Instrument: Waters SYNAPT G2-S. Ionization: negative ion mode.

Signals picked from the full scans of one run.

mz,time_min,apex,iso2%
273.077,13.29,1.3e3,-
343.025,13.29,1.2e3,-
479.010,13.29,1.0e3,-
468.953,13.29,1.0e3,-
168.015,13.29,1.0e3,-
484.928,13.29,1.0e3,-
430.975,13.29,1.0e3,-
567.023,13.29,8.5e2,-
100.933,13.29,8.5e2,-
228.981,13.29,8.2e2,-
359.000,13.29,7.9e2,-
357.007,13.29,7.9e2,-
285.039,13.29,7.6e2,-
386.958,13.29,7.4e2,-
149.995,13.29,6.9e2,-
232.977,13.29,6.6e2,-
425.981,13.29,6.1e2,-
450.921,13.29,6.0e2,-
168.989,13.29,6.0e2,-
188.985,13.29,5.3e2,-
480.943,13.29,5.3e2,-
224.001,13.29,5.0e2,-
372.980,13.29,5.0e2,-
306.921,13.29,4.8e2,-
541.031,13.29,4.4e2,-
468.969,13.29,4.3e2,-
137.024,13.29,4.1e2,-
282.991,13.29,3.7e2,-
187.007,13.29,3.0e2,-
280.974,13.31,2.0e3,-
238.932,13.31,5.9e2,-
599.322,13.31,5.9e2,-
102.956,13.31,5.8e2,-
589.005,13.31,2.5e2,-
180.973,13.33,3.2e3,-
186.930,13.33,1.1e3,-
571.291,13.33,8.5e2,-
433.237,13.34,4.7e2,-
146.961,13.36,2.4e3,-
158.978,13.36,8.3e2,-
